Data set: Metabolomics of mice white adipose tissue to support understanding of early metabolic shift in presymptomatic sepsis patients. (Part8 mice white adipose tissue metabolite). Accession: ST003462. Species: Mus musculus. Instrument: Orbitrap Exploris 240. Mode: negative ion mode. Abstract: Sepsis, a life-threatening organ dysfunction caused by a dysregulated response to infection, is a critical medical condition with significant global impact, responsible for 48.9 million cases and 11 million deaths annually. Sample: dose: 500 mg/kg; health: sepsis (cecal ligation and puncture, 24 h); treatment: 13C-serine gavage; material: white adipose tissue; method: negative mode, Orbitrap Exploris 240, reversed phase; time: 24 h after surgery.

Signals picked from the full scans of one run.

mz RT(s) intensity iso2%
310.002 335 3.5e5 -
164.072 335 2.7e5 -
298.966 335 2.1e5 -
164.836 335 2.1e5 -
206.973 335 1.0e6 -
178.978 335 9.0e5 -
815.441 337 4.4e5 -
102.949 337 3.8e5 -
207.931 337 2.9e5 -
219.845 340 2.8e5 -
163.847 341 2.1e5 -
205.840 342 4.8e5 -
161.850 342 2.1e5 -
207.837 343 5.3e5 -
225.897 347 1.7e6 -
235.926 347 1.6e6 -
135.902 347 1.5e6 -
125.873 347 1.3e6 -
197.902 347 2.4e5 -
218.103 348 1.5e6 -
68.996 348 6.5e5 -
306.992 348 5.5e5 -
271.015 348 3.5e5 -
342.968 348 2.3e5 -
201.124 352 2.7e5 -
68.996 356 6.7e5 -
215.869 357 1.4e6 -
217.866 357 9.6e5 -
227.894 357 5.6e5 -
137.899 357 5.0e5 -
100.934 357 3.0e5 -
172.991 358 1.0e6 -
127.870 359 8.5e5 -
229.874 362 2.9e5 -
68.996 367 8.4e5 -
229.156 367 3.8e5 -
330.204 367 2.1e5 -
288.157 368 3.4e5 -
102.949 369 3.4e5 -
239.903 370 2.1e5 -
68.996 373 9.3e5 -
187.861 373 2.1e5 -
126.881 374 4.0e5 -
170.871 374 3.7e5 -
301.914 378 5.2e5 40
311.943 378 4.4e5 6
291.885 378 2.3e5 -
229.156 380 5.5e5 -
326.830 383 2.7e5 -
172.868 383 2.5e5 -
211.918 385 4.4e5 -
167.928 385 2.5e5 -
180.900 389 5.0e5 -
102.949 389 3.4e5 -
183.848 389 3.0e5 -
128.878 389 2.6e5 -
185.845 391 2.1e5 -
230.997 392 1.1e6 -
263.140 392 2.1e5 -
891.439 394 2.7e5 -
68.996 395 1.2e6 -
330.204 395 2.7e5 -
221.947 399 6.1e5 -
136.910 401 4.3e5 -
126.881 402 3.5e5 -
330.204 402 2.4e5 -
180.973 404 3.2e5 -
102.949 405 3.6e5 -
68.996 406 1.2e6 -
758.856 406 2.2e5 -
277.156 406 2.1e5 -
974.819 407 2.6e5 -
762.396 408 3.8e5 -
929.133 408 6.4e5 -
513.199 408 3.4e5 -
328.224 409 3.2e5 -
701.378 410 2.1e5 -
186.114 410 6.2e5 -
177.957 410 2.8e5 -
100.934 411 7.5e5 -
277.156 411 3.2e5 -
674.374 412 7.3e5 -
289.141 414 2.8e5 -
357.128 414 2.7e5 -
556.274 415 4.2e5 -
102.949 415 3.3e5 -
100.934 416 3.1e5 -
348.193 416 3.1e6 3
462.186 416 7.7e5 -
683.845 417 4.4e5 -
660.842 418 6.1e5 -
342.240 420 2.7e5 -
171.066 420 4.1e5 -
173.082 421 6.1e5 -
68.996 422 1.4e6 -
244.985 422 3.5e5 -
125.873 422 3.1e5 -
557.331 424 1.1e6 9
787.458 424 2.8e5 -
342.240 424 3.6e5 -
825.419 426 4.4e5 -
100.934 426 7.1e5 -
261.134 427 3.9e5 -
227.093 427 3.3e5 -
711.442 427 2.8e5 -
447.262 428 2.4e5 -
390.240 430 5.5e5 -
68.996 430 1.3e6 -
239.093 431 4.5e5 -
100.934 432 7.5e5 -
298.943 434 6.4e6 4
138.020 434 9.3e5 -
211.098 434 3.4e5 -
390.240 436 2.3e5 -
309.963 436 2.1e5 9
187.098 437 4.0e6 -
223.028 438 1.2e6 -
241.039 438 4.1e5 -
102.949 439 2.5e5 -
171.103 440 9.5e5 -
100.934 441 9.0e5 -
598.813 441 3.5e5 -
214.145 442 2.4e5 -
299.026 443 4.6e5 -
412.207 443 1.1e6 -
344.219 443 1.0e6 3
361.209 443 7.7e5 -
298.214 443 6.4e5 -
334.190 443 4.9e5 27
253.192 443 4.2e5 -
236.096 444 3.1e5 -
223.028 444 1.0e6 -
385.961 444 3.5e5 -
287.198 444 2.7e5 -
241.039 444 2.3e5 -
100.934 446 8.9e5 -
309.102 446 4.1e5 -
68.996 450 1.4e6 -
201.113 450 4.1e5 -
231.103 452 2.2e5 -
102.949 452 3.6e5 -
228.161 454 2.5e5 -
250.976 456 3.1e5 -
100.934 456 1.2e6 -
309.101 458 3.1e5 -
291.070 459 3.0e5 -
100.934 461 1.3e6 -
215.129 461 3.6e5 -
299.198 461 2.4e5 -
242.176 464 1.8e6 -
413.975 464 2.0e6 14
297.047 464 8.9e5 -
403.945 464 4.5e5 -
405.943 464 2.3e5 -
68.996 466 1.6e6 -
130.944 466 2.1e5 -
459.980 468 3.9e5 -
351.218 468 2.6e5 -
383.982 470 8.1e6 11
373.953 470 2.8e6 46
68.996 470 1.4e6 -
396.960 470 7.1e5 -
381.987 470 5.6e5 -
371.958 470 2.1e5 -
451.970 470 2.7e5 -
100.934 471 1.2e6 -
100.934 474 7.8e5 -
488.238 475 3.9e5 -
68.996 478 1.3e6 -
293.176 478 6.1e5 -
428.070 479 2.5e5 -
100.934 481 1.3e6 -
207.139 481 1.0e6 -
326.903 481 4.6e5 -
239.129 481 3.0e5 -
331.249 482 2.7e5 -
473.996 482 2.4e5 -
429.988 483 3.3e5 -
419.959 483 2.8e5 -
243.160 483 2.3e5 -
100.934 486 1.3e6 -
660.168 486 6.9e5 8
144.923 486 5.3e5 -
390.044 487 4.0e5 -
380.015 487 3.3e5 -
68.996 487 1.3e6 -
346.054 487 3.4e5 -
336.026 487 2.2e5 -
338.859 488 2.9e5 -
472.834 491 5.9e5 -
258.916 491 4.3e5 -
180.900 491 5.0e5 -
180.973 494 4.2e5 -
194.082 494 2.9e5 -
458.001 497 3.8e6 17
447.972 497 1.3e6 48
394.889 497 4.8e5 -
470.979 497 2.8e5 22
456.006 497 2.3e5 -
100.934 499 7.4e5 -
203.906 500 3.2e5 -
158.908 500 2.1e5 -
102.949 502 4.0e5 -
243.890 503 2.1e5 -
343.260 505 2.5e5 -
207.837 506 2.6e5 -
235.926 507 2.2e6 -
221.947 507 1.5e6 -
68.996 507 1.2e6 -
177.957 507 7.9e5 -
307.856 508 3.0e5 -
192.993 509 3.9e5 -
239.067 509 3.7e5 -
248.904 510 2.8e5 -
169.925 510 2.1e5 -
125.873 511 1.3e6 -
265.148 512 3.9e6 4
193.877 512 2.8e5 -
170.871 512 2.4e5 -
320.886 514 3.1e5 -
297.153 515 2.0e6 4
135.902 516 2.3e6 32
145.931 516 2.3e6 -
225.897 516 2.2e6 34
100.934 516 1.5e6 -
211.918 516 1.4e6 -
127.870 516 9.6e5 -
217.866 516 9.2e5 -
213.915 516 4.2e5 -
201.889 516 4.1e5 -
148.879 516 3.8e5 -
101.941 516 2.8e5 -
203.886 516 2.4e5 -
85.947 516 2.3e5 -
289.934 516 2.3e5 -
123.902 516 2.2e5 -
142.914 516 2.1e5 -
215.868 516 1.4e6 -
68.996 516 1.1e6 -
167.928 516 6.7e5 -
224.896 516 5.1e5 -
234.924 516 4.9e5 -
238.875 516 3.3e5 -
205.840 516 3.1e5 -
157.899 516 2.2e5 -
68.996 519 1.1e6 -
336.859 520 9.5e5 -
313.239 522 2.3e5 -
326.830 522 3.8e5 -
540.822 522 2.5e5 -
618.764 523 2.3e5 -
206.973 524 1.1e6 -
100.934 526 1.3e6 -
129.936 526 7.7e5 -
546.199 527 8.8e5 -
102.949 527 4.5e5 -
388.155 527 2.4e5 -
559.176 527 2.3e5 -
556.228 528 2.0e6 -
536.171 528 5.1e5 -
725.148 528 2.5e5 25
912.507 528 6.0e5 -
657.161 528 4.7e5 -
579.218 528 4.0e5 -
188.942 528 2.3e5 -
411.305 529 4.9e7 4
457.311 529 4.3e7 5
823.618 529 1.4e7 16
474.301 529 5.0e6 4
447.282 529 4.6e6 29
525.299 529 4.3e6 6
845.600 529 3.5e6 14
479.293 529 2.9e6 7
202.079 529 1.8e6 -
511.230 529 1.8e6 5
723.482 529 1.5e6 10
557.234 529 1.5e6 32
876.530 529 1.2e6 22
470.288 529 1.1e6 -
923.543 529 8.9e5 25
859.595 529 7.7e5 39
552.234 529 7.6e5 23
913.512 529 6.7e5 47
540.234 529 5.6e5 -
410.299 529 5.4e5 -
547.205 529 4.2e5 -
537.177 529 4.1e5 -
421.226 529 4.0e5 -
541.264 529 3.6e5 66
456.304 529 3.5e5 -
496.284 529 3.4e5 -
538.166 529 3.2e5 -
539.174 529 3.2e5 -
913.587 529 3.2e5 -
598.240 529 3.2e5 22
232.931 529 3.0e5 -
110.976 529 3.0e5 -
822.612 529 2.8e5 -
91.626 529 2.8e5 -
709.466 529 2.8e5 -
737.498 529 2.5e5 -
523.289 529 2.5e5 -
112.986 529 5.7e6 -
68.996 529 2.5e6 -
311.169 529 1.8e6 5
547.281 529 7.1e5 -
625.224 529 5.7e5 44
501.202 529 2.7e5 33
703.166 529 2.4e5 -
620.222 529 2.3e5 -
527.275 529 2.1e5 -
693.211 530 3.3e5 -
299.919 531 6.7e5 -
548.196 531 2.8e5 -
309.174 531 3.7e6 2
135.902 532 1.7e6 -
532.020 536 2.5e6 22
521.991 536 9.4e5 51
135.902 537 2.2e6 -
100.934 537 1.4e6 -
544.998 537 2.4e5 -
311.169 538 4.2e6 4
379.156 538 2.8e5 -
68.996 539 1.2e6 -
68.996 543 1.3e6 -
408.101 543 2.4e5 -
353.200 545 2.2e6 4
68.996 545 1.3e6 -
126.881 545 2.2e5 -
436.132 545 9.4e5 30
446.161 545 7.7e5 -
472.109 545 4.6e5 69
393.250 545 4.0e5 -
459.138 545 2.6e5 -
495.115 545 2.3e5 -
443.332 548 3.2e5 -
421.227 551 3.7e6 3
397.227 552 1.1e6 -
112.986 556 3.1e6 -
68.996 556 1.4e6 -
398.072 556 5.8e5 57
408.101 556 4.4e5 24
441.253 557 6.9e5 -
100.934 562 1.6e6 -
485.279 562 4.0e5 -
293.179 566 2.2e6 5
68.996 566 1.5e6 -
482.166 566 5.8e5 62
492.195 566 5.4e5 34
529.306 566 3.1e5 -
502.224 566 2.6e5 -
325.184 567 5.5e6 4
393.172 567 3.2e5 -
100.934 573 8.6e5 -
68.996 577 1.2e6 -
100.934 581 1.4e6 -
100.934 584 8.2e5 -
68.996 587 1.1e6 -
100.934 591 1.6e6 -
68.996 592 1.1e6 -
68.996 597 1.1e6 -
337.206 597 8.4e5 -
606.039 599 6.3e5 26
596.010 599 3.3e5 54
100.934 601 1.8e6 -
564.331 602 4.3e5 -
339.200 603 2.0e6 4
68.996 603 1.4e6 -
381.232 616 5.9e5 -
100.934 620 8.9e5 -
100.934 623 8.5e5 -
68.996 624 1.2e6 -
100.934 625 1.7e6 -
68.996 628 1.1e6 -
425.258 628 2.8e5 -
100.934 636 1.5e6 -
469.284 637 2.1e5 -
100.934 641 1.7e6 -
68.996 643 1.1e6 -
100.934 652 9.7e5 -
68.996 654 1.1e6 -
68.996 660 1.1e6 -
100.934 662 9.4e5 -
68.996 665 1.0e6 -
68.996 676 1.1e6 -
100.934 681 1.9e6 -
68.996 685 1.1e6 -
68.996 690 1.1e6 -
100.934 693 9.1e5 -
68.996 700 1.1e6 -
100.934 702 1.8e6 -
125.873 702 1.5e6 -
68.996 706 1.1e6 -
68.996 713 1.2e6 -
68.996 718 1.1e6 -
100.934 722 1.8e6 -
145.931 722 2.8e6 -
68.996 726 1.1e6 -
68.996 729 1.1e6 -
100.934 741 1.8e6 -
